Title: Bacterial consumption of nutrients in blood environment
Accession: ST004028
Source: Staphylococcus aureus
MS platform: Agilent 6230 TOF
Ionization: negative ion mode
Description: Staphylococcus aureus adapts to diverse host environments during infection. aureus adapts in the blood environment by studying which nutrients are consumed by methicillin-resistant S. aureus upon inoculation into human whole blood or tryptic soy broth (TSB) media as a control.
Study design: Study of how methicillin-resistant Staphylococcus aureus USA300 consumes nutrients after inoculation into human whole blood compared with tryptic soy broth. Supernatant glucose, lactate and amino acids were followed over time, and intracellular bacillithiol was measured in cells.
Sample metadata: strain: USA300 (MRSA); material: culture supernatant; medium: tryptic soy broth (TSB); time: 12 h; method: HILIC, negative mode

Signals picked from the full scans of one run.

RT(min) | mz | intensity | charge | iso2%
10.41 | 411.055 | 9.1e3 | 1 | -
10.41 | 90.136 | 7.1e3 | - | -
10.43 | 129.975 | 1.3e4 | - | -
10.45 | 208.932 | 3.0e4 | - | -
10.45 | 146.965 | 2.1e4 | - | -
10.45 | 296.980 | 8.4e3 | - | -
10.45 | 136.975 | 8.2e3 | - | -
10.45 | 186.001 | 8.0e3 | - | -
10.45 | 403.178 | 7.8e3 | - | -
10.45 | 138.860 | 6.4e3 | - | -
10.46 | 158.990 | 1.6e4 | - | -
10.46 | 268.036 | 6.0e3 | - | -
10.46 | 63.983 | 5.6e3 | - | -
10.48 | 155.011 | 2.6e4 | - | -
10.48 | 454.183 | 2.2e4 | 1 | -
10.48 | 279.080 | 9.8e3 | - | -
10.48 | 331.081 | 6.5e3 | - | -
10.48 | 160.915 | 6.2e3 | - | -
10.48 | 420.999 | 5.4e3 | - | -
10.50 | 252.061 | 2.0e4 | - | -
10.50 | 595.142 | 1.1e4 | 1 | -
10.50 | 485.199 | 7.1e3 | - | -
10.50 | 378.156 | 6.4e3 | - | -
10.50 | 176.042 | 6.2e3 | - | -
10.51 | 157.009 | 1.1e4 | - | -
10.51 | 182.030 | 9.6e3 | - | -
10.53 | 330.077 | 3.7e4 | - | -
10.53 | 174.044 | 1.0e4 | - | -
10.53 | 378.162 | 7.2e3 | - | -
10.53 | 499.173 | 5.7e3 | - | -
10.53 | 201.063 | 5.6e3 | - | -
10.55 | 194.101 | 1.3e4 | - | -
10.55 | 254.058 | 7.6e3 | - | -
10.56 | 376.166 | 1.5e4 | - | -
10.56 | 296.052 | 9.6e3 | - | -
10.56 | 357.132 | 7.0e3 | - | -
10.56 | 83.975 | 6.9e3 | - | -
10.58 | 461.141 | 6.7e3 | - | -
10.60 | 393.152 | 3.5e4 | 1 | -
10.60 | 389.157 | 2.5e4 | - | -
10.60 | 631.250 | 1.9e4 | 1 | -
10.60 | 184.073 | 1.1e4 | - | -
10.60 | 507.146 | 9.5e3 | - | -
10.60 | 432.136 | 8.1e3 | - | -
10.60 | 451.120 | 7.3e3 | - | -
10.60 | 400.122 | 6.6e3 | - | -
10.60 | 319.126 | 5.8e3 | - | -
10.60 | 467.175 | 5.2e3 | - | -
10.60 | 591.281 | 5.2e3 | - | -
10.61 | 741.323 | 1.1e4 | 1 | -
10.61 | 353.182 | 1.0e4 | - | -
10.61 | 391.156 | 8.9e3 | - | -
10.61 | 476.145 | 6.5e3 | - | -
10.61 | 421.169 | 5.7e3 | - | -
10.63 | 398.123 | 1.7e4 | - | -
10.65 | 362.145 | 3.1e4 | 1 | -
10.65 | 665.302 | 1.2e4 | 1 | 39
10.65 | 734.265 | 1.0e4 | 1 | 48
10.65 | 698.287 | 6.6e3 | - | -
10.65 | 609.158 | 5.7e3 | - | -
10.66 | 296.098 | 4.3e4 | - | -
10.66 | 250.093 | 3.3e4 | - | -
10.66 | 571.130 | 2.0e4 | 1 | -
10.66 | 251.093 | 7.2e3 | - | -
10.66 | 600.243 | 6.1e3 | - | -
10.68 | 718.267 | 5.6e3 | - | -
10.70 | 81.978 | 1.8e4 | - | -
10.70 | 160.841 | 1.2e4 | - | -
10.70 | 309.155 | 9.0e3 | - | -
10.70 | 238.993 | 6.9e3 | - | -
10.73 | 406.150 | 1.0e4 | - | -
10.75 | 441.209 | 7.7e3 | - | -
10.75 | 408.154 | 5.7e3 | - | -
10.76 | 407.166 | 1.1e4 | - | -
10.76 | 590.195 | 8.9e3 | - | -
10.76 | 618.672 | 6.9e3 | 2 | -
10.78 | 568.214 | 3.4e4 | 1 | 41
10.78 | 566.258 | 1.6e4 | 1 | -
10.78 | 770.339 | 1.2e4 | 1 | -
10.78 | 732.298 | 7.5e3 | - | -
10.78 | 600.227 | 6.8e3 | - | -
10.78 | 486.188 | 6.0e3 | - | -
10.78 | 1037.994 | 6.0e3 | - | -
10.80 | 945.416 | 1.8e4 | 1 | 18
10.80 | 705.330 | 1.1e4 | 1 | -
10.81 | 967.398 | 2.8e4 | 1 | 15
10.81 | 429.131 | 7.5e3 | - | -
10.81 | 329.149 | 5.9e3 | - | -
10.83 | 310.114 | 2.2e4 | 1 | -
10.83 | 297.103 | 1.9e4 | - | -
10.83 | 264.109 | 1.9e4 | - | -
10.83 | 513.222 | 1.6e4 | 1 | -
10.83 | 535.207 | 9.0e3 | - | -
10.83 | 333.083 | 7.8e3 | - | -
10.83 | 355.063 | 6.6e3 | - | -
10.83 | 557.185 | 5.6e3 | - | -
10.85 | 768.894 | 9.7e3 | 2 | -
10.85 | 358.044 | 5.2e3 | - | -
10.88 | 277.107 | 2.3e4 | - | -
10.88 | 420.164 | 1.7e4 | - | -
